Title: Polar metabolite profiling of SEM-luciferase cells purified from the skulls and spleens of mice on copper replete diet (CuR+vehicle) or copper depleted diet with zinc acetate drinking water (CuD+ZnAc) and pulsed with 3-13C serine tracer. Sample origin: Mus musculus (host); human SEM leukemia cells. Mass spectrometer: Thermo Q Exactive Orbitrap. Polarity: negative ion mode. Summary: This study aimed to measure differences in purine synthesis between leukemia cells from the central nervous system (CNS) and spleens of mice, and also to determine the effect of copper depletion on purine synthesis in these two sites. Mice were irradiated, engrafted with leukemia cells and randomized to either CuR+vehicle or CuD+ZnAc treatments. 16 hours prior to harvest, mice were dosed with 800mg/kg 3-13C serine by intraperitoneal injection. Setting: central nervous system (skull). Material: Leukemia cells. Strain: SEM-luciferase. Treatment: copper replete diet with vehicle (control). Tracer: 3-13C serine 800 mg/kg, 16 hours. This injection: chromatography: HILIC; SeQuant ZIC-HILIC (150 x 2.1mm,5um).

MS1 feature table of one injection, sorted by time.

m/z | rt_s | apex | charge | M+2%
94.114 | 108 | 2.5e5 | - | -
715.418 | 108 | 2.3e5 | - | -
349.010 | 109 | 4.2e6 | 1 | 9
368.072 | 109 | 3.7e6 | 2 | -
265.030 | 109 | 2.9e6 | - | -
251.097 | 109 | 2.7e6 | 1 | -
408.982 | 109 | 2.4e6 | - | -
391.026 | 109 | 2.1e6 | - | -
276.988 | 109 | 1.9e6 | - | -
180.013 | 109 | 1.9e6 | - | -
275.980 | 109 | 1.8e6 | - | -
554.134 | 109 | 1.3e6 | - | -
485.994 | 109 | 1.3e6 | - | -
260.993 | 109 | 1.2e6 | - | -
259.985 | 109 | 1.0e6 | - | -
447.136 | 109 | 8.8e5 | - | -
297.245 | 109 | 8.7e5 | - | -
574.134 | 109 | 8.7e5 | - | -
236.106 | 109 | 6.9e5 | - | -
299.260 | 109 | 6.1e5 | - | -
291.125 | 109 | 6.0e5 | - | -
138.986 | 109 | 5.7e5 | - | -
105.751 | 109 | 5.4e5 | - | -
241.182 | 109 | 5.3e5 | - | -
193.160 | 109 | 4.8e5 | - | -
738.512 | 109 | 4.8e5 | - | -
94.754 | 109 | 4.6e5 | - | -
334.002 | 109 | 4.6e5 | - | -
290.991 | 109 | 4.4e5 | - | -
313.240 | 109 | 4.4e5 | - | -
390.241 | 109 | 3.9e5 | - | -
311.224 | 109 | 3.8e5 | - | -
341.062 | 109 | 3.8e5 | - | -
840.545 | 109 | 3.6e5 | - | -
536.506 | 109 | 3.4e5 | - | -
91.717 | 109 | 2.7e5 | - | -
423.028 | 110 | 2.3e6 | - | -
763.568 | 110 | 2.1e6 | 1 | 22
199.171 | 110 | 1.9e6 | 1 | -
423.022 | 110 | 1.7e6 | - | -
798.255 | 110 | 1.4e6 | 1 | 16
185.155 | 110 | 9.0e5 | - | -
249.150 | 110 | 8.8e5 | - | -
303.234 | 110 | 6.8e5 | - | -
209.155 | 110 | 6.0e5 | - | -
285.208 | 110 | 5.8e5 | - | -
257.990 | 110 | 5.5e5 | - | -
794.556 | 110 | 4.5e5 | - | -
583.335 | 110 | 4.3e5 | - | -
522.954 | 110 | 4.3e5 | - | -
214.001 | 110 | 4.3e5 | - | -
556.167 | 110 | 4.2e5 | - | -
422.765 | 110 | 4.2e5 | - | -
404.119 | 110 | 3.9e5 | - | -
539.309 | 110 | 3.9e5 | - | -
856.613 | 110 | 3.9e5 | - | -
299.187 | 110 | 3.9e5 | - | -
671.389 | 110 | 3.4e5 | - | -
829.584 | 110 | 2.7e5 | - | -
230.995 | 110 | 2.6e5 | - | -
599.323 | 110 | 2.3e5 | - | -
714.513 | 110 | 2.1e5 | - | -
269.140 | 111 | 7.4e5 | - | -
313.166 | 111 | 7.1e5 | - | -
367.266 | 111 | 6.4e5 | - | -
221.155 | 111 | 5.8e5 | - | -
354.103 | 111 | 5.2e5 | - | -
761.551 | 111 | 4.6e5 | - | -
243.197 | 111 | 4.3e5 | - | -
295.156 | 111 | 4.0e5 | - | -
482.757 | 111 | 3.6e5 | - | -
249.187 | 111 | 3.4e5 | - | -
108.004 | 111 | 3.0e5 | - | -
213.187 | 112 | 7.2e5 | - | -
816.545 | 112 | 4.4e5 | - | -
627.363 | 112 | 4.2e5 | - | -
319.229 | 112 | 3.6e5 | - | -
616.474 | 112 | 3.2e5 | - | -
759.444 | 112 | 2.5e5 | - | -
227.166 | 114 | 6.0e5 | - | -
495.283 | 114 | 4.3e5 | - | -
154.997 | 114 | 4.2e5 | - | -
325.167 | 114 | 4.1e5 | - | -
291.161 | 114 | 3.6e5 | - | -
172.143 | 114 | 3.6e5 | - | -
287.224 | 114 | 3.4e5 | - | -
323.170 | 114 | 3.0e5 | - | -
778.569 | 114 | 2.1e5 | - | -
155.993 | 115 | 2.9e6 | - | -
80.965 | 115 | 2.8e6 | - | -
274.003 | 115 | 1.8e6 | - | -
456.975 | 115 | 1.1e6 | - | -
283.192 | 115 | 5.9e5 | - | -
458.971 | 115 | 4.9e5 | - | -
737.152 | 115 | 4.9e5 | - | -
240.034 | 115 | 4.8e5 | - | -
551.959 | 115 | 4.7e5 | - | -
555.137 | 115 | 4.7e5 | - | -
251.484 | 115 | 4.3e5 | - | -
867.565 | 115 | 4.2e5 | - | -
423.230 | 115 | 4.2e5 | - | -
266.033 | 115 | 3.8e5 | - | -
258.986 | 115 | 3.5e5 | - | -
239.060 | 115 | 3.5e5 | - | -
152.036 | 115 | 2.7e5 | - | -
295.138 | 115 | 2.3e5 | - | -
168.990 | 115 | 2.0e5 | - | -
792.546 | 116 | 1.8e6 | - | -
420.035 | 116 | 1.4e6 | - | -
185.969 | 116 | 1.0e6 | - | -
393.024 | 116 | 9.9e5 | - | -
83.025 | 116 | 9.4e5 | - | -
767.550 | 116 | 8.3e5 | - | -
365.990 | 116 | 8.1e5 | - | -
81.046 | 116 | 6.0e5 | - | -
91.030 | 116 | 4.7e5 | - | -
225.150 | 116 | 4.2e5 | - | -
426.988 | 116 | 4.1e5 | - | -
474.287 | 116 | 3.3e5 | - | -
673.486 | 116 | 3.3e5 | - | -
423.235 | 116 | 3.1e5 | - | -
893.579 | 116 | 2.7e5 | - | -
682.015 | 116 | 2.3e5 | - | -
584.360 | 117 | 1.6e6 | 1 | -
349.979 | 117 | 1.0e6 | - | -
456.941 | 117 | 7.0e5 | - | -
277.145 | 117 | 6.4e5 | - | -
195.140 | 117 | 6.2e5 | - | -
352.983 | 117 | 6.0e5 | - | -
270.208 | 117 | 5.8e5 | - | -
366.983 | 117 | 5.5e5 | - | -
503.975 | 117 | 5.1e5 | - | -
338.108 | 117 | 5.1e5 | - | -
383.009 | 117 | 5.1e5 | - | -
132.930 | 117 | 4.6e5 | - | -
153.990 | 117 | 4.1e5 | - | -
311.151 | 117 | 3.5e5 | - | -
332.976 | 117 | 3.3e5 | - | -
281.177 | 117 | 2.9e5 | - | -
308.991 | 117 | 2.5e5 | - | -
212.003 | 118 | 1.0e6 | - | -
350.986 | 118 | 8.8e5 | - | -
327.181 | 118 | 7.6e5 | - | -
498.291 | 118 | 7.3e5 | - | -
464.317 | 118 | 6.0e5 | - | -
213.150 | 118 | 6.0e5 | - | -
223.135 | 118 | 5.4e5 | - | -
480.311 | 118 | 5.4e5 | - | -
410.980 | 118 | 5.3e5 | - | -
337.014 | 118 | 4.8e5 | - | -
153.992 | 118 | 4.6e5 | - | -
336.013 | 118 | 4.3e5 | - | -
423.044 | 118 | 3.9e5 | - | -
639.902 | 118 | 3.9e5 | - | -
376.975 | 118 | 3.7e5 | - | -
335.224 | 118 | 3.7e5 | - | -
166.015 | 118 | 3.6e5 | - | -
409.238 | 118 | 3.1e5 | - | -
589.346 | 118 | 3.1e5 | - | -
152.985 | 118 | 3.0e5 | - | -
378.807 | 118 | 3.0e5 | - | -
229.959 | 118 | 2.8e5 | - | -
171.140 | 119 | 2.7e6 | - | -
289.981 | 119 | 2.1e6 | - | -
239.130 | 119 | 1.1e6 | - | -
866.562 | 119 | 7.6e5 | - | -
226.009 | 119 | 6.5e5 | - | -
235.122 | 119 | 4.3e5 | - | -
392.029 | 119 | 3.7e5 | - | -
723.521 | 119 | 3.2e5 | - | -
262.065 | 119 | 2.8e5 | - | -
471.071 | 119 | 2.7e5 | - | -
222.086 | 119 | 2.5e5 | - | -
265.182 | 119 | 2.1e5 | - | -
210.041 | 120 | 1.5e6 | - | -
448.309 | 120 | 7.3e5 | - | -
233.155 | 120 | 6.0e5 | - | -
409.986 | 120 | 4.6e5 | - | -
545.319 | 120 | 3.9e5 | - | -
354.964 | 120 | 3.7e5 | - | -
332.985 | 120 | 3.5e5 | - | -
351.219 | 120 | 3.5e5 | - | -
182.029 | 120 | 3.4e5 | - | -
437.269 | 120 | 3.1e5 | - | -
768.555 | 120 | 3.0e5 | - | -
762.514 | 120 | 2.5e5 | - | -
253.145 | 122 | 6.3e5 | - | -
314.952 | 122 | 5.8e5 | - | -
297.172 | 122 | 5.7e5 | - | -
255.124 | 122 | 2.6e5 | - | -
258.008 | 123 | 3.8e6 | 1 | -
123.015 | 123 | 4.2e5 | - | -
366.064 | 123 | 3.4e5 | - | -
585.315 | 123 | 3.3e5 | - | -
183.140 | 123 | 3.2e5 | - | -
457.055 | 124 | 2.5e6 | 1 | -
212.013 | 124 | 1.8e6 | - | -
556.329 | 124 | 1.4e6 | 1 | -
255.033 | 124 | 1.3e6 | 3 | -
243.034 | 124 | 1.1e6 | - | -
